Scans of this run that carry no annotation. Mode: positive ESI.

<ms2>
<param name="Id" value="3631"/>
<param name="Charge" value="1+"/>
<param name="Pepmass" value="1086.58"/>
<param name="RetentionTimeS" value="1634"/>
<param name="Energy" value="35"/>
<peak_mz>403.35 421.47 422.42 438.78 439.47 440.44 457.39 565.31 579.26 583.02 585.44 597.29 598.38 601.06 603.38 615.40 616.38 723.28 729.35 741.21 742.13 746.88 759.03 760.30 908.63 922.82 939.19 940.40</peak_mz>
<height>6 24 7 5 33 13 18 11 16 34 6 46 12 8 5 12 5 7 4 47 14 13 36 6 4 5 100 23</height>
</ms2>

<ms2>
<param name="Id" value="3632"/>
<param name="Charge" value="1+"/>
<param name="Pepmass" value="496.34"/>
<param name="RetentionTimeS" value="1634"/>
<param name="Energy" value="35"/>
<peak_mz>184.10 478.38 479.44</peak_mz>
<height>44 100 21</height>
</ms2>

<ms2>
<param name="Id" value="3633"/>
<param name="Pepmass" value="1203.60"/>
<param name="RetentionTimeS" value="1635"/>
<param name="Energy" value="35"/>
<peak_mz>405.37 423.52 456.48 494.49 566.72 579.40 809.32 898.63 924.28 1083.64 1138.12 1141.54 1156.77</peak_mz>
<height>14 70 52 16 49 52 29 19 61 85 100 26 30</height>
</ms2>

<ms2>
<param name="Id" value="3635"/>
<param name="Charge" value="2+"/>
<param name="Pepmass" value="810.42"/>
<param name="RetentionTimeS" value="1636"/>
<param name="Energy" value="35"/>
<peak_mz>666.21 667.23 680.09 681.16 722.66 723.53 727.90 736.67 737.53 787.96 788.63 792.76 793.54 794.38 994.44 1065.63 1066.58 1164.62 1165.51 1166.74 1221.67 1222.73</peak_mz>
<height>17 4 60 10 16 3 9 100 20 9 9 3 7 4 4 11 3 15 9 5 10 7</height>
</ms2>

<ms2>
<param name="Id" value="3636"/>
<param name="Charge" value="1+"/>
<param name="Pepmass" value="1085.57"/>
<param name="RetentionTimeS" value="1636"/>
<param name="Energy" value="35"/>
<peak_mz>403.25 409.44 421.52 423.26 439.36 449.64 454.61 457.36 475.37 485.50 507.18 547.31 565.39 567.37 579.33 582.91 583.56 597.13 615.03 633.27 651.04 722.86 729.13 741.11 747.22 758.86 777.14 939.11</peak_mz>
<height>7 6 53 4 36 5 3 4 5 5 6 4 24 5 18 16 6 52 10 4 7 10 3 42 6 28 9 100</height>
</ms2>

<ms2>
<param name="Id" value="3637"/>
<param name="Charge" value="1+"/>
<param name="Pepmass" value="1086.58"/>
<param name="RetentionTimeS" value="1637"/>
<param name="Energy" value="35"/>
<peak_mz>403.48 421.37 422.51 439.25 440.37 457.37 547.33 565.20 579.50 583.13 584.10 597.32 598.34 600.99 615.25 633.25 651.25 723.32 741.09 741.95 747.03 758.96 776.99 905.40 923.25 938.59 939.19 940.20</peak_mz>
<height>6 22 10 56 8 16 9 21 12 31 10 61 10 18 14 5 4 21 33 5 7 25 11 5 6 8 100 28</height>
</ms2>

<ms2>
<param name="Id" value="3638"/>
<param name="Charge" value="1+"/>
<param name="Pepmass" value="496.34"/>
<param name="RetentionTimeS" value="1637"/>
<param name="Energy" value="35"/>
<peak_mz>184.15 478.38 479.38</peak_mz>
<height>51 100 24</height>
</ms2>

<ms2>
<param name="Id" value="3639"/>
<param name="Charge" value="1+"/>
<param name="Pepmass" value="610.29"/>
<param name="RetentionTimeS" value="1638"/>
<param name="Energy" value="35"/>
<peak_mz>174.21 195.21 236.19 365.32 366.36 368.29 395.26 396.59 397.27 398.28 436.19 448.27 449.32 450.32 577.38 578.37 591.34 592.35</peak_mz>
<height>4 15 9 13 4 9 5 8 88 21 9 100 22 4 24 11 4 3</height>
</ms2>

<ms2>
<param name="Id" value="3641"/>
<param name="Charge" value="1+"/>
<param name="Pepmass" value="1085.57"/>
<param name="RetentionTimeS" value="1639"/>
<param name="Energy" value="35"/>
<peak_mz>349.53 363.39 381.12 403.52 409.26 421.43 439.42 449.33 457.39 547.02 565.08 565.75 579.43 583.11 597.30 600.40 601.07 607.43 615.14 722.72 723.42 740.98 747.09 758.89 777.03 922.83 939.12 939.84</peak_mz>
<height>5 5 5 10 8 43 50 9 9 7 49 6 18 36 58 5 20 5 10 9 30 47 9 26 8 5 100 6</height>
</ms2>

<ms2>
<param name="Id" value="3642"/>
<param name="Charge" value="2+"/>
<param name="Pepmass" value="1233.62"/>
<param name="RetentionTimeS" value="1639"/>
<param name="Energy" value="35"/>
<peak_mz>403.41 421.49 439.32 440.16 442.44 456.78 457.41 459.48 517.60 553.46 579.53 597.10 597.74 598.58 615.40 632.40 633.11 795.28 805.38 813.23 817.61 840.81 841.63 858.66 894.93 895.64 1151.83 1165.88</peak_mz>
<height>9 36 47 10 8 10 54 7 12 7 21 12 14 6 100 9 9 12 6 31 7 6 9 5 6 6 12 11</height>
</ms2>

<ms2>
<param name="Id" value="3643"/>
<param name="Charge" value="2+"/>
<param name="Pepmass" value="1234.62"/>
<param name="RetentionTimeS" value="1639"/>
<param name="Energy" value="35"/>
<peak_mz>403.23 421.36 422.44 439.47 440.35 457.35 458.43 513.51 579.54 589.35 597.41 615.30 616.44 633.05 634.29 651.14 652.33 729.35 777.28 805.40 810.78 813.16 814.20 841.41 859.38 895.06 1152.07 1648.70</peak_mz>
<height>14 88 7 87 21 82 8 7 33 7 34 100 17 65 13 12 8 9 12 10 12 79 11 19 21 30 12 8</height>
</ms2>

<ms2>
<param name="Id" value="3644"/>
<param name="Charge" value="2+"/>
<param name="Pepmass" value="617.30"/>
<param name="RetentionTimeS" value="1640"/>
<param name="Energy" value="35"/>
<peak_mz>183.31 219.02 359.25 377.50 383.26 404.57 405.46 423.26 439.25 450.42 470.29 471.64 505.28 518.13 530.39 545.34 582.44 593.32 597.13 597.82 598.75 599.45 790.83 812.73 813.45 831.20 945.71 1037.44</peak_mz>
<height>9 8 9 8 7 9 19 100 5 8 15 7 19 8 10 7 6 19 10 11 28 32 15 11 27 10 8 7</height>
</ms2>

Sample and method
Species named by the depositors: Glycine max
Instrument: LTQ-FT (Thermo Fisher Scientific)
Sample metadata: organism: Glycine max; cultivar: Koitozairai; tissue: green seed
Project: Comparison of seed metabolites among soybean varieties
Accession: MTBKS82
